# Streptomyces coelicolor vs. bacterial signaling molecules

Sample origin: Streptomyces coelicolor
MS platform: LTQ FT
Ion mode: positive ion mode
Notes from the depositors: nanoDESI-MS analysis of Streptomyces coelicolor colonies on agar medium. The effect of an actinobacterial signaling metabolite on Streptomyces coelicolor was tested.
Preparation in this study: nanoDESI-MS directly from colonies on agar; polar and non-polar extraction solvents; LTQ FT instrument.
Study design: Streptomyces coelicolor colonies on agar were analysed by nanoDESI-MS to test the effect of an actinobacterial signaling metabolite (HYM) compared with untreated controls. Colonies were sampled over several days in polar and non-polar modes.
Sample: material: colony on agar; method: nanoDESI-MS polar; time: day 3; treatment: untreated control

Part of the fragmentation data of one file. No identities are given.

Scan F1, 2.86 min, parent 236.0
109.9:38 117.9:72 137.9:10 148.9:14 162.0:48 165.9:100 166.9:10 190.0:16 207.1:56 217.0:17

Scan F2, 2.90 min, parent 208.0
122.8:11 137.1:8 139.9:59 164.0:10 165.9:26 181.0:56 189.0:23 189.9:100 190.9:31 192.0:43

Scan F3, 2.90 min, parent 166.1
84.0:6 108.9:5 109.9:100 137.0:17 137.8:27 148.2:14

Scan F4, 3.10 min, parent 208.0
122.9:8 140.0:57 164.0:20 166.0:22 179.0:7 180.9:69 189.0:18 189.9:100 191.0:39 192.0:53

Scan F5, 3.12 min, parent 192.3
61.8:13 122.9:6 146.9:6 162.0:13 164.0:6 173.0:84 173.9:100 174.9:27 182.9:23 183.5:7

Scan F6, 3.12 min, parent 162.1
85.0:4 116.9:10 132.0:27 132.5:6 133.9:5 139.8:3 143.9:6 151.9:12 152.9:100 153.8:21

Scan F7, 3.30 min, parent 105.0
57.9:7 59.8:30 85.8:56 86.8:100 87.9:6

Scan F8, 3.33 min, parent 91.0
59.0:4 60.5:3 61.6:60 62.1:6 62.7:3 71.9:100 78.7:2 87.9:2

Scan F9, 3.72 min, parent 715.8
319.2:100 320.3:12 397.2:95 398.3:18 401.2:64 402.2:12 515.4:58 516.4:13 597.3:80 598.3:22

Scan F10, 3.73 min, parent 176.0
59.9:44 111.9:3 115.9:35 129.9:24 139.9:3 157.0:100 158.0:76 158.9:51 163.5:4 166.5:4

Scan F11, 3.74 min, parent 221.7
104.0:100 118.0:6 163.0:11 175.0:22 176.0:7 176.9:11 178.1:7 203.0:48 203.9:20 212.1:6

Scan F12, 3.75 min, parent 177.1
95.0:32 107.1:16 117.0:35 118.0:34 131.0:29 148.1:21 149.0:14 158.8:25 161.1:100 162.0:93

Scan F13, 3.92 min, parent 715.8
319.2:100 320.2:14 397.2:92 398.2:20 401.2:57 402.4:13 515.4:68 516.4:14 597.3:81 598.4:19

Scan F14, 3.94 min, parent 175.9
59.8:42 115.9:32 116.9:3 130.0:25 140.0:3 157.0:100 158.0:71 158.9:48 163.5:3 166.5:3

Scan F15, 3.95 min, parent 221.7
103.9:100 117.9:12 129.0:8 163.1:14 175.0:21 176.1:11 177.0:26 200.5:10 203.0:62 204.0:22

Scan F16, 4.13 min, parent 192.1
61.8:15 122.8:11 146.9:6 162.0:12 164.0:8 172.9:91 173.9:100 175.0:19 183.0:39 183.5:9

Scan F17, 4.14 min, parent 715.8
319.1:100 320.2:16 397.3:93 398.2:25 401.2:64 402.3:12 515.4:61 516.3:19 597.3:86 598.3:23

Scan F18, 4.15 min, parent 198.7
94.9:2 137.9:6 154.0:100 155.0:12 162.9:9 179.9:39 181.0:21

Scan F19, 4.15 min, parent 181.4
118.9:10 136.0:23 136.9:3 160.4:3 162.9:3 163.9:4 164.9:100

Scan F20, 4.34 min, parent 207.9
122.7:9 137.0:8 139.0:6 140.0:28 163.1:6 178.9:11 189.0:18 189.9:100 191.0:26 198.2:6

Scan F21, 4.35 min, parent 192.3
61.8:13 122.9:7 146.9:5 162.1:15 164.0:6 173.0:67 173.9:100 174.9:24 182.9:23 183.5:11

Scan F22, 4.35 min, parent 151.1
80.9:4 103.9:28 104.8:2 109.8:21 127.8:8 130.4:3 131.9:5 132.9:100 133.9:7 139.2:11

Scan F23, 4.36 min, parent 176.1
59.8:42 111.9:3 114.0:3 115.9:35 129.9:28 130.9:3 157.0:100 158.0:77 158.9:54 166.3:7

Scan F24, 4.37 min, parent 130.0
59.4:3 60.0:25 69.8:100 70.9:9 83.9:31 84.8:4 87.9:14 110.8:3 111.9:32 113.1:3

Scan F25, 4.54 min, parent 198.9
94.9:2 137.9:6 154.0:100 155.0:13 162.8:8 179.9:37 180.9:23

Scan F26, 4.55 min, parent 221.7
103.9:100 117.9:11 175.0:19 175.9:10 177.0:14 192.0:9 203.0:52 204.0:32 205.0:8 211.7:7

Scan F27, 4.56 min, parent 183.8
137.0:13 137.9:7 153.1:4 155.0:5 164.9:31 165.9:100 167.1:7 171.3:8 174.4:30 175.0:5

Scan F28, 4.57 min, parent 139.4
73.9:100 80.7:3 95.9:99 113.8:5 120.8:11

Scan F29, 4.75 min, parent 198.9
94.9:2 137.9:6 154.0:100 155.0:13 162.9:6 180.0:28 180.9:23 182.0:2

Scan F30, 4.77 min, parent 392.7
175.0:28 238.1:25 245.9:22 252.1:41 253.0:26 295.1:47 360.3:22 375.2:21 377.2:100 378.2:31
